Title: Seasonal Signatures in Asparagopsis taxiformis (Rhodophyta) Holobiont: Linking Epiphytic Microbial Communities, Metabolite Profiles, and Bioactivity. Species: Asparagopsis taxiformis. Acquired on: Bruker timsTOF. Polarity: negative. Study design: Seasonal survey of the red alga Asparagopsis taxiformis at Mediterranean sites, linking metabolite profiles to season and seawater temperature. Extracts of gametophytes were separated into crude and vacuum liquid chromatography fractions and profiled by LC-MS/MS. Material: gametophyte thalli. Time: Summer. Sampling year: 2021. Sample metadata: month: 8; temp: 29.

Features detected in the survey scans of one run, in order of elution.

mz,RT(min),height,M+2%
664.4893,11.02,3.7e3,-
759.6160,11.02,2.7e3,-
833.6764,11.02,2.5e3,-
731.6262,11.02,1.9e3,-
653.3578,11.02,1.8e3,-
425.3622,11.02,1.7e3,-
779.5770,11.02,1.6e3,-
359.2613,11.02,1.5e3,-
947.7747,11.02,1.4e3,-
288.7787,11.05,3.5e3,-
187.8768,11.05,3.4e3,-
383.1744,11.05,3.0e3,-
170.8449,11.05,2.8e3,-
646.5150,11.05,2.0e3,-
143.1075,11.05,1.2e3,-
688.8727,11.05,1.2e3,-
611.4667,11.08,3.0e3,-
126.9217,11.08,1.9e3,-
702.3001,11.08,1.9e3,-
325.1845,11.08,1.8e3,-
391.3581,11.08,1.6e3,-
290.7756,11.08,1.5e3,-
473.2810,11.08,1.4e3,-
688.3554,11.08,1.3e3,-
320.9980,11.10,2.5e3,-
721.5460,11.10,2.2e3,-
196.8428,11.10,2.2e3,-
302.9869,11.10,2.1e3,-
718.5925,11.10,1.8e3,-
383.3525,11.10,1.6e3,-
702.4881,11.10,1.3e3,-
747.5437,11.10,1.2e3,-
688.9491,11.10,1.2e3,-
899.4732,11.10,1.2e3,-
689.2179,11.10,1.1e3,-
141.0168,11.12,3.4e3,-
239.0939,11.12,3.0e3,-
237.0984,11.12,2.9e3,-
486.2725,11.12,2.9e3,-
127.0012,11.12,2.5e3,-
688.2631,11.12,1.9e3,-
609.4508,11.12,1.8e3,-
691.5150,11.12,1.4e3,-
163.0960,11.12,1.3e3,-
688.9866,11.12,1.2e3,-
735.5258,11.15,2.9e3,-
692.5792,11.15,2.5e3,-
124.9243,11.15,1.8e3,-
114.9344,11.15,1.8e3,-
359.0128,11.15,1.7e3,-
447.2348,11.15,1.4e3,-
339.2003,11.15,1.4e3,-
688.4270,11.15,1.2e3,-
831.5824,11.17,3.7e3,-
154.9473,11.17,3.5e3,-
659.4287,11.17,2.4e3,-
770.4864,11.17,1.8e3,-
242.0752,11.17,1.6e3,-
689.1501,11.17,1.4e3,-
819.5717,11.17,1.3e3,-
807.5384,11.20,2.9e3,-
292.8923,11.20,2.0e3,-
341.1740,11.20,1.9e3,-
172.9104,11.20,1.9e3,-
878.4676,11.20,1.7e3,-
469.2282,11.20,1.6e3,-
275.0544,11.20,1.6e3,-
688.8491,11.20,1.3e3,-
200.9860,11.20,1.3e3,-
232.9245,11.22,2.2e3,-
236.1050,11.22,1.4e3,-
688.9134,11.22,1.4e3,-
688.4002,11.22,1.3e3,-
708.2503,11.24,3.6e3,-
722.4218,11.24,3.3e3,-
703.3025,11.24,1.4e3,-
361.2586,11.24,1.4e3,-
100.9911,11.24,1.3e3,-
688.1885,11.24,1.2e3,-
391.0207,11.27,3.9e3,-
405.0363,11.27,3.6e3,-
666.3017,11.27,2.3e3,-
536.2940,11.27,2.1e3,-
456.2699,11.27,1.8e3,-
305.0035,11.27,1.7e3,-
681.3204,11.27,1.5e3,-
797.5439,11.27,1.5e3,-
626.5715,11.30,2.4e3,-
787.5096,11.30,1.3e3,-
672.5760,11.30,1.2e3,-
662.5492,11.32,2.7e3,39
298.2388,11.34,2.8e3,-
698.3772,11.34,1.3e3,-
647.4883,11.38,3.8e3,-
819.5591,11.38,1.4e3,-
720.2951,11.41,3.7e3,-
674.2868,11.41,2.8e3,-
827.5839,11.41,1.4e3,-
817.5608,11.43,2.8e3,-
261.1340,11.43,2.1e3,-
314.8935,11.43,1.7e3,-
374.8602,11.45,1.6e3,-
555.3548,11.45,1.3e3,-
316.8889,11.46,3.2e3,-
328.2855,11.46,1.9e3,-
734.3074,11.46,1.5e3,-
290.9031,11.46,1.3e3,-
695.4271,11.48,3.8e3,-
254.9270,11.48,1.2e3,-
842.6053,11.50,1.5e3,-
381.0135,11.50,1.5e3,-
787.5107,11.52,1.7e3,-
301.0403,11.52,1.2e3,-
292.8987,11.54,1.5e3,-
440.8139,11.56,2.9e3,-
234.9207,11.56,2.9e3,-
491.2293,11.56,2.2e3,-
841.6021,11.56,2.2e3,-
682.3322,11.58,2.2e3,-
438.8184,11.58,1.9e3,-
527.2066,11.60,2.3e3,-
447.2343,11.60,1.7e3,-
473.2192,11.62,1.9e3,-
323.0421,11.62,1.7e3,-
163.0961,11.66,3.3e3,-
174.9536,11.66,2.5e3,-
241.9069,11.66,1.9e3,-
243.0691,11.66,1.6e3,-
180.9273,11.68,3.7e3,-
302.8706,11.68,3.4e3,-
386.9999,11.68,2.6e3,-
493.2254,11.68,2.4e3,-
260.9139,11.68,2.3e3,-
124.9663,11.70,3.8e3,-
406.8405,11.70,2.8e3,-
555.1878,11.70,2.8e3,-
268.9284,11.70,2.7e3,-
182.9370,11.70,2.6e3,-
164.9576,11.70,1.5e3,-
444.8060,11.70,1.4e3,-
386.8348,11.72,3.1e3,-
404.8446,11.72,2.9e3,-
301.8739,11.72,2.5e3,-
553.1918,11.72,1.9e3,-
238.8872,11.72,1.8e3,-
243.9027,11.72,1.7e3,-
402.8491,11.72,1.6e3,-
264.9053,11.72,1.5e3,-
442.8095,11.74,3.3e3,-
524.7780,11.74,2.5e3,-
262.9095,11.74,2.4e3,-
526.7746,11.74,1.6e3,-
691.2861,11.75,3.6e3,-
303.0354,11.75,3.1e3,-
299.8781,11.75,2.4e3,-
156.9429,11.75,2.2e3,-
176.9002,11.75,1.3e3,-
179.9443,11.77,2.5e3,-
258.9180,11.77,1.9e3,-
471.2232,11.79,1.9e3,-
181.9401,11.79,1.8e3,-
460.8197,11.79,1.7e3,-
278.8716,11.81,2.6e3,-
525.2104,11.81,2.3e3,-
158.9264,11.81,2.2e3,-
200.8926,11.83,3.6e3,-
135.8946,11.83,2.6e3,-
256.9221,11.83,2.5e3,-
277.8745,11.83,2.3e3,-
316.8889,11.85,2.8e3,-
374.8599,11.85,2.3e3,-
254.9268,11.85,2.1e3,-
314.8937,11.85,2.1e3,-
290.9037,11.85,1.7e3,-
436.8207,11.85,1.6e3,-
508.5570,11.90,1.4e3,-
188.9054,11.92,1.8e3,-
486.0600,11.92,1.5e3,-
344.8494,11.92,1.5e3,-
410.8223,11.92,1.4e3,-
274.8798,11.94,2.7e3,-
198.8964,11.94,2.3e3,-
304.8576,11.94,2.3e3,-
116.9724,11.94,2.2e3,-
354.8570,11.94,2.2e3,-
248.8953,11.96,1.9e3,-
475.1783,11.98,3.6e3,-
130.9513,11.98,2.4e3,-
508.0548,11.98,2.4e3,-
472.1780,11.98,2.0e3,-
469.1795,11.98,2.0e3,-
288.8875,11.98,1.8e3,-
477.1781,11.98,1.8e3,-
196.9032,12.00,3.8e3,-
474.1789,12.00,1.7e3,-
120.9487,12.00,1.6e3,-
392.8550,12.02,3.3e3,-
473.1770,12.02,2.8e3,-
159.8936,12.02,2.7e3,-
234.8722,12.04,3.8e3,-
